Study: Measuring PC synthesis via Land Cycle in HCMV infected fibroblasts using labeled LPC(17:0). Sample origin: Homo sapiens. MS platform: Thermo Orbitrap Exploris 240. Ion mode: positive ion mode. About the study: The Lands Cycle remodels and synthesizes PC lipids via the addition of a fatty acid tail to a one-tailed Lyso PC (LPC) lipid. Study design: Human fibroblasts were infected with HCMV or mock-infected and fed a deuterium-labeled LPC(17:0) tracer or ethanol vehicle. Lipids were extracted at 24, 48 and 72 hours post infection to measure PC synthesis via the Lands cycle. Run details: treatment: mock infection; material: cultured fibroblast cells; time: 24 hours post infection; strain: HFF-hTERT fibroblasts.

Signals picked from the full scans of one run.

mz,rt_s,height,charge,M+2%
790.6323,512,1.8e5,-,-
633.4852,512,1.8e5,1,-
1369.3836,512,1.4e5,1,107
795.6637,512,1.3e5,-,-
661.5179,512,7.6e4,-,-
808.6208,512,7.1e4,-,-
558.4211,512,6.8e4,-,-
503.3561,512,6.5e4,-,-
640.5509,512,4.8e4,-,-
822.6794,513,5.9e5,1,20
800.6966,513,4.7e5,1,-
747.7333,513,3.8e5,1,-
773.7293,513,1.4e5,-,-
796.6662,513,1.1e5,-,-
765.6420,513,1.0e5,-,-
850.6301,513,1.0e5,-,-
882.6338,513,8.4e4,-,-
784.6647,513,7.0e4,-,-
750.6268,513,6.6e4,-,-
821.6791,514,1.8e5,-,-
441.2978,514,6.4e4,-,-
774.6367,515,3.3e5,1,14
748.5267,515,7.2e4,-,-
531.4624,515,6.2e4,-,-
848.7324,515,5.5e4,-,-
590.5869,516,2.2e5,1,-
622.6131,516,1.5e5,-,-
630.5792,516,1.2e5,-,-
724.5270,516,1.2e5,-,-
608.5976,516,1.1e5,-,-
792.6379,516,7.3e4,-,-
861.6803,516,5.9e4,-,-
683.3187,516,4.8e4,-,-
848.6940,516,3.7e5,1,-
826.7122,516,3.5e5,1,-
823.6655,516,2.3e5,1,-
866.7433,516,7.6e4,-,-
848.6128,516,5.5e4,-,-
794.6860,517,4.5e5,1,-
913.8165,517,1.6e5,1,-
632.6337,517,1.0e5,-,-
850.6520,517,9.5e4,-,-
856.6691,517,5.9e4,-,-
643.5269,518,5.4e5,1,10
610.5425,518,4.3e5,1,-
849.6807,518,2.6e5,1,-
758.6051,518,2.4e5,1,-
780.5873,518,1.2e5,1,-
878.6849,518,1.1e5,-,-
332.3207,518,9.9e4,-,-
693.5246,518,7.7e4,-,-
492.4264,518,4.9e4,-,-
728.6557,519,4.9e5,1,-
520.5088,519,4.6e5,1,-
642.6028,519,4.3e5,1,-
649.5179,519,3.9e5,1,-
583.5296,519,3.2e5,-,-
1188.0332,519,3.1e5,-,-
570.5504,519,3.0e5,1,-
644.5627,519,3.0e5,-,-
689.6811,519,2.1e5,1,-
673.4983,519,1.8e5,-,-
674.5032,519,1.3e5,-,-
770.7027,519,1.1e5,-,-
692.6548,519,1.0e5,-,-
658.5781,519,9.9e4,-,-
800.6517,519,9.7e4,1,-
686.6087,519,8.2e4,-,-
312.3260,519,7.9e4,-,-
874.7484,519,5.9e4,-,-
602.4472,519,5.4e4,-,-
752.6756,519,5.4e4,-,-
917.6681,519,5.2e4,-,-
489.4154,519,5.2e4,-,-
670.6341,520,5.4e5,1,-
730.6127,520,5.4e5,1,-
603.5346,520,5.0e5,1,-
634.6131,520,4.1e5,1,-
694.7178,520,3.4e5,1,-
722.6652,520,3.3e5,1,-
742.6721,520,3.2e5,1,-
854.6623,520,2.9e5,1,-
656.5951,520,2.4e5,1,-
838.7113,520,1.8e5,1,-
680.7024,520,1.6e5,-,-
656.6185,520,1.5e5,-,-
735.7336,520,1.4e5,-,-
825.6558,520,1.3e5,-,-
601.4862,520,1.0e5,-,-
750.5426,520,8.4e4,-,-
659.5011,520,8.3e4,-,-
848.6515,520,6.9e4,-,-
847.6950,520,6.9e4,-,-
566.5699,520,6.2e4,-,-
708.6498,520,6.2e4,-,-
680.6184,520,5.8e4,-,-
521.3668,520,5.5e4,-,-
415.2116,520,5.1e4,-,-
860.6950,520,2.6e5,1,-
859.6934,520,1.6e5,-,-
667.5268,520,1.5e5,1,-
704.5150,520,5.5e4,-,-
467.1652,520,5.0e4,-,-
662.5717,521,2.4e5,1,-
790.6546,521,1.5e5,1,-
746.6654,521,7.3e4,-,-
812.6522,521,6.9e4,-,-
722.5268,521,6.1e4,-,-
299.0616,521,5.6e4,-,-
371.3156,521,5.3e4,-,-
824.6521,522,2.1e5,-,-
892.7588,522,9.5e4,1,-
806.6027,523,5.5e4,-,-
399.3662,523,4.9e4,-,-
632.5969,524,2.3e5,1,-
636.5583,525,2.5e5,1,-
596.5660,525,1.6e5,-,-
697.6530,525,7.1e4,-,-
631.6030,525,2.9e5,1,44
706.6129,525,2.4e5,1,-
610.6132,525,2.4e5,1,-
339.2893,525,2.1e5,-,-
647.5012,525,1.4e5,1,-
715.6967,525,1.3e5,1,-
668.6186,525,8.8e4,1,-
689.5867,525,7.6e4,-,-
754.6715,525,7.4e4,-,-
609.5451,525,7.3e4,-,-
675.5330,525,6.7e4,-,-
688.5870,525,4.8e4,-,-
836.6941,526,4.5e5,1,-
814.7121,526,4.3e5,-,-
642.6180,526,1.3e5,1,-
660.6285,526,9.9e4,-,-
825.6818,526,7.8e4,1,-
467.2622,527,5.7e4,-,-
472.2176,527,5.3e4,-,-
654.6392,527,5.2e4,-,-
803.6999,528,3.9e5,1,16
824.6136,528,1.1e5,-,-
1443.4022,528,8.6e4,-,-
798.6806,528,6.1e4,-,-
441.2978,528,5.6e4,-,-
721.5948,529,5.7e5,1,-
716.6396,529,4.3e5,1,-
681.6022,529,3.2e5,1,-
800.7330,529,2.4e5,1,-
851.6967,529,1.2e5,1,-
829.7153,530,5.7e5,1,19
826.7123,530,5.6e5,1,-
723.7334,530,3.2e5,1,-
636.6287,530,2.6e5,1,-
818.7088,530,1.8e5,-,-
664.6238,530,1.6e5,-,-
740.6395,530,8.2e4,-,-
862.7108,530,6.4e4,-,-
277.1797,530,6.4e4,-,-
828.6471,530,2.8e5,-,-
905.6679,530,1.7e5,1,-
808.7014,530,9.8e4,-,-
850.6288,530,8.3e4,1,-
732.4991,530,8.3e4,-,-
420.2188,530,5.7e4,-,-
663.4957,531,5.9e5,1,-
724.6444,531,2.5e5,1,-
669.5769,531,2.4e5,1,-
555.5345,531,2.2e5,-,-
625.5397,531,1.8e5,-,-
715.5088,531,1.6e5,-,-
732.6284,531,1.4e5,-,-
892.6778,531,8.2e4,-,-
427.3692,531,7.3e4,-,-
624.5583,532,4.0e5,1,-
537.5241,532,3.4e5,1,-
577.5166,532,3.2e5,-,-
341.2685,532,9.3e4,-,-
775.7445,533,5.1e5,1,-
674.6244,533,4.9e5,1,-
619.6027,533,4.1e5,1,-
735.7330,533,3.5e5,1,-
584.5659,533,3.5e5,1,-
696.6059,533,2.8e5,1,-
612.6075,533,2.3e5,1,-
332.3207,533,2.0e5,-,-
703.6965,533,1.9e5,1,-
1244.0599,533,1.8e5,1,50
686.5842,533,1.8e5,1,-
774.7483,533,1.5e5,-,-
835.6938,533,1.4e5,-,-
672.5936,533,1.1e5,-,-
700.6244,533,9.4e4,-,-
669.5426,533,8.7e4,-,-
652.5870,533,8.2e4,-,-
874.7094,533,7.9e4,-,-
695.6101,533,7.5e4,-,-
922.6582,533,6.8e4,-,-
735.5724,533,6.2e4,-,-
880.6774,533,6.0e4,-,-
810.6362,533,5.5e4,-,-
492.4261,533,5.0e4,-,-
742.6716,534,5.3e5,1,18
1267.1487,534,3.6e5,1,34
658.5779,534,3.5e5,1,-
663.5332,534,3.2e5,1,-
756.6866,534,3.0e5,1,-
662.5376,534,1.3e5,-,-
863.6961,534,1.1e5,1,-
786.6789,534,8.7e4,-,-
906.2579,534,8.6e4,-,-
410.3477,534,5.4e4,-,-
467.1653,534,5.2e4,-,-
841.7145,534,6.0e5,1,18
313.2736,534,6.0e5,1,-
670.6338,534,3.2e5,1,-
597.5451,534,3.1e5,1,-
696.6493,534,2.8e5,1,-
868.6779,534,2.8e5,1,22
830.6633,534,2.2e5,-,-
1009.8027,534,1.9e5,1,-
677.4852,534,1.9e5,1,38
704.5039,534,1.7e5,1,-
755.5012,534,1.4e5,-,-
534.5242,534,1.3e5,-,-
1212.1122,534,1.0e5,-,-
707.5404,534,9.9e4,-,-
681.4970,534,9.7e4,-,-
850.6675,534,9.3e4,-,-
685.5156,534,7.6e4,-,-
895.6392,534,7.1e4,-,-
784.5838,534,6.1e4,-,-
282.2791,534,5.1e4,-,-
687.5139,535,3.8e5,1,-
641.5821,535,3.1e5,-,-
856.6778,535,1.6e5,1,-
766.6550,535,1.5e5,1,-
749.4840,535,1.2e5,-,-
628.5872,535,1.1e5,-,-
679.4303,535,9.3e4,-,-
766.5805,535,9.1e4,-,-
850.7478,535,8.4e4,-,-
824.6966,535,7.9e4,-,-
780.5507,535,7.7e4,-,-
771.6099,535,7.3e4,-,-
784.6651,536,1.0e5,-,-
852.6461,536,6.5e4,1,-
894.6935,537,9.4e4,-,-
826.6682,537,8.9e4,-,-
660.5925,537,7.6e4,-,-
606.6183,538,1.7e5,1,-
603.5327,538,1.1e5,-,-
563.5395,538,7.7e4,-,-
861.7095,538,6.5e4,-,-
664.5873,538,2.7e5,1,-
669.5427,538,1.9e5,1,-
850.7096,538,1.7e5,1,-
748.6807,538,1.2e5,1,-
601.4862,538,8.0e4,-,-
724.6810,539,3.4e5,1,-
828.7276,539,1.9e5,1,-
646.6107,539,1.8e5,1,-
668.6551,539,1.3e5,-,-
339.2893,539,9.5e4,-,-
876.7639,539,9.1e4,-,-
725.7491,539,7.8e4,-,-
661.5168,539,6.3e4,-,-
516.3319,539,5.3e4,-,-
819.7218,539,5.2e4,-,-
841.6503,539,4.9e4,-,-
645.5426,540,5.9e5,1,9
740.6759,540,4.4e5,1,15
605.5503,540,3.9e5,1,-
656.6336,540,2.1e5,1,-
674.6440,540,2.0e5,1,-
792.6705,540,2.0e5,1,-
696.6260,540,1.1e5,1,-
710.6653,540,7.3e4,-,-
691.5269,541,1.5e5,1,-
668.5823,541,1.2e5,1,-
827.6716,541,7.4e4,-,-
848.6962,541,7.1e4,-,-
288.9219,541,6.6e4,-,-
743.5402,541,4.8e4,-,-
509.4564,542,4.0e5,1,-
632.6339,542,3.8e5,1,-
752.6758,542,1.7e5,1,-
810.6814,542,7.8e4,-,-
839.6983,542,6.2e4,-,-
653.5716,542,5.2e4,-,-
772.2730,543,5.3e5,1,37
672.6261,543,3.6e5,1,-
817.7156,543,2.1e5,1,-
751.7645,543,1.6e5,1,-
777.7606,543,7.5e4,-,-
840.7277,543,7.3e4,-,-
786.6364,543,6.9e4,1,-
676.6403,543,5.9e4,-,-
658.6107,543,5.8e5,1,-
737.7490,543,2.3e5,1,-
862.7110,543,8.8e4,-,-
768.2258,543,7.2e4,2,-
708.6285,544,1.1e5,-,-
607.5660,544,1.1e5,1,-
647.5587,544,9.0e4,-,-
1518.4208,544,5.2e4,-,-
441.2977,545,5.8e4,-,-
670.6706,546,3.5e5,1,-
313.2736,546,2.0e5,-,-
763.7643,546,1.6e5,1,-
633.6186,546,1.1e5,-,-
684.6271,547,3.7e5,1,14
341.3049,547,2.3e5,1,-
327.2892,547,2.0e5,-,-
649.5167,547,1.1e5,-,-
666.6031,547,9.6e4,1,-
678.6025,547,7.1e4,-,-
638.5738,547,6.6e4,-,-
699.6684,547,6.1e4,-,-
671.5583,547,5.8e4,-,-
677.5490,547,5.8e4,-,-
855.7303,547,4.9e4,-,-
670.6339,548,7.3e4,-,-
750.6966,548,5.1e4,-,-
844.6787,548,1.2e5,1,33
812.6522,548,8.4e4,1,-
1309.3806,548,7.9e4,-,-
734.6444,548,4.8e4,-,-
649.5917,549,2.3e5,1,-
828.6888,549,6.6e4,1,-
689.5839,549,6.4e4,-,-
631.6135,550,6.2e4,-,-
802.6678,551,7.1e4,1,-
870.6936,552,1.9e5,1,25
620.6338,552,1.0e5,-,-
660.6265,552,2.5e5,1,-
739.7647,552,1.3e5,1,-
686.6215,552,5.3e4,-,-
852.6444,553,1.1e5,1,-
654.6030,553,9.2e4,1,-
659.5584,553,7.0e4,1,-
435.3217,553,5.3e4,-,-
874.6262,553,4.8e4,-,-
830.6628,554,2.3e5,1,21
686.6419,556,1.6e5,1,-
765.7801,556,8.3e4,-,-
777.7604,557,3.1e5,1,-
676.6403,557,2.7e5,1,-
737.7490,557,2.0e5,1,-
614.6231,557,1.3e5,-,-
776.7641,557,9.2e4,-,-
688.6000,557,1.2e5,-,-
831.7314,557,7.1e4,-,-
697.6269,557,6.0e4,-,-
690.6557,557,5.7e4,-,-
709.7177,557,5.7e4,-,-
679.4304,558,2.4e5,1,-
780.5505,558,1.7e5,1,-
805.7355,558,7.8e4,-,-
896.7091,559,7.4e4,-,-
658.6493,560,4.8e5,1,-
676.6596,560,4.7e5,1,-
605.5480,560,4.2e5,1,-
565.5553,560,4.0e5,1,-
583.5658,560,2.7e5,1,-
698.6416,560,2.6e5,1,-
684.6859,560,1.4e5,-,-
691.5267,561,3.2e5,1,-
752.6755,561,2.6e5,1,-
697.6078,561,1.6e5,1,-
743.5403,561,1.4e5,-,-
653.5712,561,1.2e5,-,-
327.2892,561,1.2e5,-,-
794.6859,561,7.6e4,-,-
768.6708,561,6.1e4,-,-
760.5302,561,6.0e4,-,-
399.3379,561,5.6e4,-,-
427.3691,561,5.1e4,-,-
735.5718,561,1.2e5,-,-
852.6830,561,9.0e4,-,-
574.3161,561,7.1e4,-,-
844.7339,561,5.4e4,-,-
770.7022,562,6.0e5,1,-
1300.1222,562,3.4e5,1,-
784.7182,562,2.6e5,1,-
1037.8343,562,2.6e5,1,-
769.7068,562,1.8e5,-,-
660.6138,562,1.8e5,1,-
713.5464,562,1.7e5,-,-
700.6242,562,1.0e5,-,-
1047.7820,562,1.0e5,1,-
845.5019,562,1.0e5,-,-
642.3419,562,1.0e5,-,-
812.7499,562,9.9e4,-,-
880.8312,562,9.3e4,-,-
402.2082,562,6.5e4,-,-
587.4556,562,6.3e4,-,-
490.3163,562,6.2e4,-,-
769.6735,562,6.1e4,-,-
841.4908,562,5.3e4,-,-
429.0886,562,5.0e4,-,-
691.5641,563,4.0e5,1,-
